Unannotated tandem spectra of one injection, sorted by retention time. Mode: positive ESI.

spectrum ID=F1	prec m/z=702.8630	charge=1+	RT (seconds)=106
# m/z (Th), relative abundance
90.9769, 10
158.9638, 16
226.9509, 100
294.9382, 6
362.9256, 18
430.9127, 5

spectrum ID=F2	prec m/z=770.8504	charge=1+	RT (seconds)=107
# m/z (Th), relative abundance
90.9770, 11
158.9639, 17
226.9510, 100
294.9387, 6
362.9258, 22
430.9131, 10

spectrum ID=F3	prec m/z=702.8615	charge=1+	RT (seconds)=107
# m/z (Th), relative abundance
90.9769, 9
158.9639, 15
226.9510, 100
294.9384, 6
362.9258, 18
430.9134, 5

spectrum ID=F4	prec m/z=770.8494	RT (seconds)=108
# m/z (Th), relative abundance
158.9639, 9
226.9510, 100
242.9235, 2
294.9384, 7
362.9253, 41
430.9139, 26
483.9742, 2
538.8723, 2
566.8760, 2
747.0778, 3

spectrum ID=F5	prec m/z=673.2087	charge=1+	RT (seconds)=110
# m/z (Th), relative abundance
52.0489, 4
77.0171, 3
132.9836, 4
245.0496, 6
273.7754, 4
305.0710, 16
331.0933, 7
365.0895, 6
365.9955, 4
407.1003, 13
441.2457, 5
527.1391, 100

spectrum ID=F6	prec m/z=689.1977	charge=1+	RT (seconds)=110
# m/z (Th), relative abundance
52.9470, 4
70.9460, 5
96.9953, 6
261.0285, 12
279.0371, 7
321.0481, 29
355.2839, 6
363.0598, 19
407.0969, 20
423.0798, 100
507.7719, 6
527.1466, 18
613.4139, 7
689.1993, 31

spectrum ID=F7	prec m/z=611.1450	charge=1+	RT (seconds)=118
# m/z (Th), relative abundance
127.0389, 100
139.0388, 100
151.0388, 14
179.0335, 40
181.0495, 9
203.0336, 11
263.0541, 30
275.0541, 47
287.0546, 92
299.0546, 37
305.0629, 17
307.0812, 13
311.0532, 17
317.0639, 23
323.0541, 15
341.0650, 61
353.0662, 31
365.0661, 16
371.0764, 30
395.0757, 68
407.0751, 31
419.0762, 23
425.0859, 84
437.0861, 38
443.0966, 60
455.0969, 41
473.1074, 80
491.1150, 13
497.1078, 32
515.1160, 16
521.1083, 11
527.1151, 16
539.1171, 24
545.1281, 10
557.1264, 28
575.1373, 13

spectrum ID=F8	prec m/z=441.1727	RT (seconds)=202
# m/z (Th), relative abundance
79.9703, 1
104.9583, 1
164.1548, 1
192.0391, 2
193.0475, 2
205.0417, 1
242.2320, 1
245.0433, 1
248.8474, 1
301.1511, 1
336.7612, 3
336.7979, 2
397.1091, 11
441.1721, 100

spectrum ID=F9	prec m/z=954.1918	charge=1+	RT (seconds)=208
# m/z (Th), relative abundance
139.0388, 77
151.0387, 9
153.0181, 26
179.0336, 42
221.0434, 8
255.0480, 11
265.0340, 22
283.0431, 38
289.0690, 12
299.0540, 46
301.0547, 67
317.0647, 85
415.0648, 14
419.0593, 22
421.0766, 15
425.0450, 42
431.0627, 25
433.0697, 9
437.0700, 100
443.0593, 58
449.0720, 15
461.0720, 60
463.0657, 8
467.0984, 10
473.0686, 13
479.0818, 11
535.0862, 13
563.0807, 28
581.0909, 90
593.0872, 13
599.1004, 83
611.0988, 8
731.1259, 17
733.0876, 8
751.1100, 22
769.1213, 20

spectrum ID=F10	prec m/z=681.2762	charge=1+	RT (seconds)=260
# m/z (Th), relative abundance
140.0700, 4
204.0657, 9
301.1175, 50
313.1188, 4
319.1280, 100
336.9603, 4
336.9954, 11
337.0533, 6
337.1374, 14
474.7940, 4
590.6992, 4
663.2717, 5

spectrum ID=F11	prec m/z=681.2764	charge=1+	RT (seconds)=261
# m/z (Th), relative abundance
62.0369, 5
89.9788, 5
109.9427, 5
140.0701, 6
204.0657, 8
206.1848, 6
301.1179, 43
303.1355, 7
319.1284, 100
326.3107, 6
337.1368, 16
399.0714, 6
522.1262, 7
589.0305, 7

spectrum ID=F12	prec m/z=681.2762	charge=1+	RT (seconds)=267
# m/z (Th), relative abundance
72.9324, 4
80.8830, 4
156.0656, 8
167.0936, 5
182.8960, 5
301.1168, 27
319.1287, 47
337.0043, 10
337.0378, 5
337.1398, 12
451.1738, 7
456.2039, 5
524.2021, 100
526.2178, 38

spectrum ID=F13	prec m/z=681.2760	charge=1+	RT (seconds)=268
# m/z (Th), relative abundance
102.8728, 2
146.1709, 2
156.0651, 3
301.1178, 10
303.1349, 2
319.1284, 16
337.1389, 4
357.1082, 2
357.1828, 2
373.1406, 3
492.1795, 3
494.1904, 4
510.1867, 3
524.2016, 100
525.2075, 5
526.2172, 35
542.2156, 3
642.2844, 2
649.2466, 3

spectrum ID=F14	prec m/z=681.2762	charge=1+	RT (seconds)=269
# m/z (Th), relative abundance
84.0037, 3
138.0912, 7
156.0652, 9
293.1494, 5
301.1188, 8
319.1307, 12
357.1086, 5
373.1398, 11
443.8821, 4
510.1808, 5
524.2022, 100
526.2195, 35
582.7626, 5

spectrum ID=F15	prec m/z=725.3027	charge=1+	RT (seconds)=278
# m/z (Th), relative abundance
64.9653, 4
74.1020, 4
76.0756, 5
137.9168, 5
166.0855, 15
182.0811, 9
194.0813, 38
204.0651, 81
212.0915, 100
283.1066, 9
301.1170, 13
315.1337, 15
325.1177, 14
333.1443, 20
336.9900, 11
337.0276, 16
337.0806, 6
357.1443, 22
473.9622, 6
524.2078, 7

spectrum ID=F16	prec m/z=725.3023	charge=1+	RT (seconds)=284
# m/z (Th), relative abundance
64.9103, 1
67.0251, 1
100.8708, 2
138.0914, 3
157.1509, 2
166.0861, 14
174.7967, 2
182.0808, 100
200.0912, 19
204.0653, 4
224.1785, 2
272.9865, 1
315.1358, 2
319.1288, 3
325.1172, 7
329.1139, 2
339.0984, 2
359.1234, 2
371.1231, 4
464.1776, 2
492.1747, 3
494.1892, 9
508.2062, 14
522.1858, 2
528.1998, 2
536.2056, 2
568.2267, 2
579.2263, 2

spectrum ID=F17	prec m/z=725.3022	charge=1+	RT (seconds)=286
# m/z (Th), relative abundance
70.0536, 7
138.0907, 19
166.0862, 39
182.0809, 79
191.1448, 9
194.0813, 22
200.0910, 20
204.0648, 88
212.0911, 100
301.1169, 17
319.1284, 24
325.1172, 30
333.1427, 11
339.0963, 26
357.1049, 14
357.1452, 20
371.1231, 84
465.9632, 9
496.1706, 17
504.1760, 11
508.2079, 13
522.1870, 9
536.1978, 14

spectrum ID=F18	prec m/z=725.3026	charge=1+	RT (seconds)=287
# m/z (Th), relative abundance
58.9731, 3
138.0913, 6
154.1518, 3
166.0860, 15
182.0813, 6
192.1474, 4
194.0809, 25
204.0652, 74
212.0913, 100
233.8528, 5
301.1176, 11
319.1286, 19
325.1168, 27
333.1439, 13
337.1363, 5
343.1305, 6
357.1457, 18
371.1240, 17
504.1752, 6

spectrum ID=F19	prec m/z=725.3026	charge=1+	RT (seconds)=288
# m/z (Th), relative abundance
66.0572, 6
138.0909, 7
166.0858, 10
184.0697, 7
194.0810, 36
204.0651, 80
212.0913, 100
301.1181, 7
310.6818, 7
319.1270, 27
325.1180, 19
333.1412, 13
343.1290, 9
355.6920, 8
357.1439, 18
694.0980, 8

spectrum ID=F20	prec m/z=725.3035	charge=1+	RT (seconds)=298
# m/z (Th), relative abundance
81.9900, 3
97.8990, 3
222.0755, 24
341.1127, 7
492.2110, 13
494.1914, 100
494.2632, 7
518.1926, 13
536.2018, 92
568.2283, 53
644.2565, 3

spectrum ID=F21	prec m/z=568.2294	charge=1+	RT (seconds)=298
# m/z (Th), relative abundance
50.9990, 1
94.8981, 2
163.2007, 2
166.0864, 2
178.0863, 3
180.0661, 5
222.0757, 22
337.0640, 5
337.1034, 3
341.1122, 12
466.2008, 5
468.2120, 3
476.1846, 7
492.2157, 8
494.1915, 100
499.4474, 2
518.1946, 6
536.2024, 25

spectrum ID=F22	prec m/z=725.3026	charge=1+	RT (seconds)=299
# m/z (Th), relative abundance
169.1930, 3
222.0758, 21
269.9856, 3
326.0381, 3
326.1891, 3
359.0359, 3
476.1796, 6
492.2117, 13
494.1913, 83
504.1748, 8
518.1910, 11
536.2020, 100
568.2288, 49

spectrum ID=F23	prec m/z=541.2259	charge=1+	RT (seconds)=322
# m/z (Th), relative abundance
59.0119, 3
121.0262, 3
130.8750, 3
238.8710, 4
293.1715, 100
331.0961, 4
337.0853, 9
337.1295, 11
367.8458, 4
379.2453, 6
435.4829, 3
475.2676, 3
497.2360, 14
541.2259, 46

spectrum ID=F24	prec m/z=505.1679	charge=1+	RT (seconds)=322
# m/z (Th), relative abundance
76.9504, 2
156.9713, 3
351.1383, 7
469.1447, 12
487.1547, 11
505.1665, 100

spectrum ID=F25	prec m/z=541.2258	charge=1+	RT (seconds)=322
# m/z (Th), relative abundance
52.9294, 4
58.0166, 4
81.0353, 5
147.0251, 4
271.0428, 6
275.8528, 5
293.1717, 100
379.2393, 11
491.0605, 6
497.2318, 11
541.2232, 43

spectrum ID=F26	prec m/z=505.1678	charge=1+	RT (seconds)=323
# m/z (Th), relative abundance
64.9400, 3
65.9216, 4
103.8617, 3
130.1040, 3
197.2089, 4
228.2878, 3
337.0815, 7
337.1195, 12
337.1826, 3
351.1462, 4
469.1503, 11
482.9077, 4
487.1557, 19
505.1666, 100

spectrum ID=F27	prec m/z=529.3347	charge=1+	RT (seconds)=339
# m/z (Th), relative abundance
53.0289, 4
62.9969, 4
203.0518, 7
337.1423, 16
349.2697, 20
367.0059, 4
410.7689, 4
527.1857, 5
529.3339, 100

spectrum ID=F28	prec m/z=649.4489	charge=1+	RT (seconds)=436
# m/z (Th), relative abundance
73.9399, 5
102.8730, 5
131.1064, 7
151.8061, 6
177.0882, 99
193.1189, 40
207.0983, 60
223.1299, 100
253.1408, 54
269.1706, 7
283.1517, 7
299.1839, 10
382.2159, 5
437.1115, 6
514.6292, 6

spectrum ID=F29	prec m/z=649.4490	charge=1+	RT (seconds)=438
# m/z (Th), relative abundance
59.0501, 6
59.0825, 3
122.0760, 4
128.0840, 4
131.1071, 7
177.0881, 98
193.1193, 37
207.0984, 66
223.1297, 100
223.1498, 6
253.1403, 56
268.0265, 4
269.1715, 6
290.2548, 5
299.1832, 6
369.2232, 7
466.1586, 5

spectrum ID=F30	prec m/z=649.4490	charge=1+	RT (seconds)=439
# m/z (Th), relative abundance
66.9197, 3
100.9387, 3
131.1063, 4
177.0881, 100
193.1193, 35
207.0987, 49
223.1299, 90
251.1238, 3
253.1403, 47
261.8138, 3
269.1720, 9
283.1498, 5
299.1834, 7
341.1404, 3
354.0471, 3
369.2242, 6
567.2079, 3

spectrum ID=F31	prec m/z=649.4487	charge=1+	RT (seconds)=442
# m/z (Th), relative abundance
59.0500, 3
109.0601, 4
131.1063, 5
177.0880, 100
193.1195, 36
207.0987, 51
208.0124, 4
209.0937, 4
223.1298, 85
253.1403, 49
269.1720, 6
299.1815, 5
354.1478, 3
369.2247, 6
443.7352, 4

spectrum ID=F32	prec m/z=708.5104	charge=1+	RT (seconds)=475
# m/z (Th), relative abundance
57.0705, 1
61.9120, 1
83.0043, 2
115.0427, 2
119.0433, 2
235.2242, 1
276.2414, 1
312.3658, 2
439.2026, 9
446.5342, 2
495.2650, 100
551.3276, 100
607.3902, 96
607.4659, 1
663.4517, 53

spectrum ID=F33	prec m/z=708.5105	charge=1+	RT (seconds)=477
# m/z (Th), relative abundance
103.0588, 1
177.0542, 2
187.1605, 2
227.2662, 2
267.2179, 1
383.1360, 2
436.8938, 1
439.2015, 12
495.2649, 90
510.7916, 2
551.3276, 100
607.3901, 94
607.4660, 1
663.4526, 53

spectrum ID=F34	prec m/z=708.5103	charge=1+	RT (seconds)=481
# m/z (Th), relative abundance
57.0705, 2
97.0889, 1
103.0671, 1
439.2026, 14
495.2650, 100
551.3276, 99
607.3901, 90
663.4531, 53

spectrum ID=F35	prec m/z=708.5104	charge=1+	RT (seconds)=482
# m/z (Th), relative abundance
57.0706, 2
62.9336, 1
123.0765, 1
186.9046, 1
229.1106, 1
280.2501, 1
355.1064, 1
358.4086, 1
383.1375, 1
385.9760, 1
417.4504, 1
439.2016, 15
495.2650, 93
548.2144, 1
551.3277, 100
607.3901, 78
663.4525, 46
663.5684, 2

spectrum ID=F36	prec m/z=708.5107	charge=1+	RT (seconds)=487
# m/z (Th), relative abundance
57.0706, 3
77.0220, 1
89.0600, 3
119.1514, 1
133.0856, 3
177.0541, 2
227.1268, 2
245.1381, 2
257.2570, 1
334.0573, 1
383.1398, 2
439.2028, 11
441.1542, 1
478.0591, 1
495.2649, 82
511.3948, 2
551.3275, 100
607.3894, 80
663.4522, 57
663.5667, 2

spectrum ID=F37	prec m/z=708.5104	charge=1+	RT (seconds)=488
# m/z (Th), relative abundance
57.0707, 2
82.8743, 1
177.0545, 2
227.1272, 1
278.1974, 1
320.1628, 2
341.3036, 3
358.2614, 1
383.1379, 2
405.3214, 1
439.2022, 15
495.2651, 98
551.3276, 100
607.3900, 92
663.4523, 56

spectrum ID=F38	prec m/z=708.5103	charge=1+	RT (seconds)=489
# m/z (Th), relative abundance
57.0704, 2
92.0852, 1
125.0534, 1
177.0544, 3
324.8262, 1
439.2015, 15
484.9174, 1
495.2649, 90
551.3274, 100
607.3900, 87
607.4667, 1
607.4960, 1
663.4525, 57
667.4592, 1

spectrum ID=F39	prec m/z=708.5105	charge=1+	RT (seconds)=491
# m/z (Th), relative abundance
57.0705, 2
69.9902, 1
177.0546, 2
207.2368, 1
439.2037, 13
495.2650, 98
551.3275, 100
607.3904, 87
607.4688, 1
663.4524, 54
667.4434, 2
708.5035, 2

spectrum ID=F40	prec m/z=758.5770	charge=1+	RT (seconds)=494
# m/z (Th), relative abundance
86.0968, 3
124.9996, 1
184.0730, 100
299.0622, 1
415.2810, 1
671.5206, 26
684.5530, 4
758.5858, 12

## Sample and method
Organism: Cissus rotundifolia
Acquired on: Orbitrap Fusion
Setting: botanical garden, adult live plants
Material: stem
Project: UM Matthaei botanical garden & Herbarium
